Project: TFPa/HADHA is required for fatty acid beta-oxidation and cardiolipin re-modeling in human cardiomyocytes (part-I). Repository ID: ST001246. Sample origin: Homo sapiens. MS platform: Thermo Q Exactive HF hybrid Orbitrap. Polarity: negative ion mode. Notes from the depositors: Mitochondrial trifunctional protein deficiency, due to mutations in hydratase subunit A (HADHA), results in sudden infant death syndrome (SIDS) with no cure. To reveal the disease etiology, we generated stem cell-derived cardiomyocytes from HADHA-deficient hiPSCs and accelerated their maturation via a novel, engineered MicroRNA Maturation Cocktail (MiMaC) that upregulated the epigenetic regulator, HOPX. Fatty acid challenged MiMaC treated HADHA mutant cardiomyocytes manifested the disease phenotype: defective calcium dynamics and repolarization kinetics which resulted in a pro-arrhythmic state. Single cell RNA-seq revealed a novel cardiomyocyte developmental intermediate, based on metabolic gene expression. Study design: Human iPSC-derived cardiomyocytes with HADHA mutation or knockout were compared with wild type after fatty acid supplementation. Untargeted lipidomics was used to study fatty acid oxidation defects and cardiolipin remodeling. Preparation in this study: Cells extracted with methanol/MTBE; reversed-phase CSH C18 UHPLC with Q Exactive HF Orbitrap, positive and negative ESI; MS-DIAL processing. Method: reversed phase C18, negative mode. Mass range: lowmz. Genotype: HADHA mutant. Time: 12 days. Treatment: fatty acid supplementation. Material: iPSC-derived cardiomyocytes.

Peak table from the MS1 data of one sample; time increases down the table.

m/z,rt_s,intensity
208.884,265,2.1e5
272.096,265,1.4e5
761.583,265,1.4e5
695.466,265,1.3e5
776.537,265,1.2e5
763.562,266,4.8e5
801.554,266,1.4e5
208.351,266,1.3e5
114.935,266,2.0e5
148.051,266,1.3e5
208.353,266,1.3e5
736.494,267,2.1e5
221.388,268,8.3e5
864.578,268,6.2e5
221.395,268,4.4e5
221.639,268,4.1e5
221.645,268,2.1e5
875.582,268,1.7e5
215.899,268,1.5e5
883.536,269,1.3e5
102.931,269,1.2e5
221.890,269,1.2e5
212.018,270,8.1e5
721.505,270,3.6e5
383.175,270,1.5e5
325.184,271,2.9e5
294.179,271,1.4e5
215.896,271,1.3e5
255.073,271,1.2e5
814.562,271,1.1e6
344.135,271,8.9e5
967.555,271,4.0e5
139.006,271,3.5e5
359.153,271,2.7e5
434.338,271,2.2e5
465.326,271,2.0e5
953.538,271,1.9e5
816.568,271,1.8e5
445.369,271,1.6e5
961.477,271,1.5e5
508.376,271,1.4e5
369.159,271,1.3e5
659.403,271,1.2e5
105.045,271,1.2e5
341.128,271,1.1e5
165.040,272,5.5e5
240.058,272,2.2e5
158.938,272,1.9e5
117.045,272,1.4e5
269.212,272,1.2e5
123.055,272,1.1e5
313.078,272,8.3e5
142.040,272,1.6e5
658.401,272,1.5e5
879.217,272,1.3e5
223.028,273,5.6e5
832.513,273,4.1e5
808.513,273,2.4e5
241.056,273,2.2e5
672.416,273,1.6e5
145.051,273,1.3e5
847.445,273,1.2e6
825.567,273,7.8e5
212.129,273,7.0e5
826.565,273,6.7e5
782.497,273,1.8e5
311.169,273,1.8e5
910.456,273,1.6e5
417.322,273,1.4e5
135.894,273,1.2e5
840.577,274,6.9e5
212.093,274,2.9e5
850.561,274,2.2e5
134.035,274,2.0e5
157.051,274,1.5e5
420.323,274,1.3e5
302.089,274,2.6e5
139.006,274,2.5e5
367.244,274,2.1e5
937.582,274,1.9e5
858.528,274,1.8e5
134.893,275,9.2e5
871.572,276,6.9e5
136.891,276,3.3e5
142.019,276,2.4e5
794.534,276,2.1e5
890.591,276,1.6e5
212.056,276,2.6e5
212.097,277,1.6e5
736.494,277,2.0e5
304.244,277,1.5e5
353.343,278,5.6e5
712.494,278,2.0e5
190.395,278,5.1e5
797.535,278,3.8e5
190.401,278,2.7e5
764.557,278,2.5e5
190.646,278,2.3e5
694.483,278,2.2e5
616.472,278,1.3e5
190.652,278,1.3e5
761.185,278,1.2e5
775.540,278,5.3e5
737.538,278,3.5e5
779.593,278,2.3e5
843.586,278,2.0e5
186.892,278,1.3e5
212.133,279,8.3e5
212.015,279,6.2e5
114.935,279,1.4e5
159.066,280,1.7e5
212.018,280,7.9e5
808.572,280,4.5e5
816.569,280,3.2e5
829.570,280,2.4e5
841.580,281,7.7e5
801.549,281,2.9e5
865.579,281,2.8e5
302.089,281,2.7e5
114.934,281,2.3e5
107.024,281,1.6e5
241.217,281,1.5e5
208.353,281,1.5e5
345.138,281,1.4e5
212.052,281,1.4e5
255.073,281,1.5e5
145.051,281,1.5e5
215.897,281,1.4e5
148.051,281,1.2e5
171.138,281,1.2e5
135.894,282,5.0e5
493.361,282,2.9e5
132.899,282,2.7e5
383.175,282,2.1e5
359.154,282,2.0e5
473.282,282,1.9e5
134.035,282,1.7e5
445.354,282,1.6e5
137.891,282,1.5e5
256.083,282,1.2e5
139.006,282,1.2e6
156.980,282,6.3e5
851.579,282,3.0e5
672.416,282,2.4e5
742.502,282,2.1e5
508.350,282,1.8e5
821.555,283,9.4e5
747.520,283,8.8e5
433.336,283,8.7e5
230.049,283,5.2e5
937.582,283,4.7e5
102.931,283,3.9e5
122.968,283,2.8e5
288.031,283,2.3e5
694.481,283,2.0e5
869.556,283,1.2e6
222.142,283,1.1e6
370.244,283,9.8e5
864.571,283,9.8e5
221.898,283,9.8e5
101.286,283,8.8e5
768.556,283,8.4e5
803.573,283,7.1e5
326.188,283,6.7e5
117.927,283,6.4e5
373.314,283,5.5e5
661.483,283,5.5e5
101.397,283,5.2e5
758.499,283,5.1e5
222.149,283,5.1e5
670.483,283,5.0e5
784.514,283,4.8e5
782.536,283,4.6e5
797.552,283,4.0e5
563.228,283,3.7e5
265.148,283,3.5e5
112.984,283,3.4e5
128.034,283,3.2e5
671.466,283,3.2e5
146.045,283,3.1e5
159.938,283,3.0e5
202.633,283,3.0e5
226.090,283,2.9e5
560.229,283,2.9e5
196.638,283,2.8e5
481.331,283,2.7e5
190.129,283,2.6e5
735.502,283,1.6e5
190.133,283,1.5e5
184.043,284,9.1e5
808.514,284,5.9e5
164.046,284,3.5e5
166.032,284,1.5e5
533.406,284,1.3e5
118.926,284,1.2e5
339.200,285,1.0e6
209.387,285,1.0e6
734.499,285,8.7e5
787.599,285,8.3e5
304.245,285,6.6e5
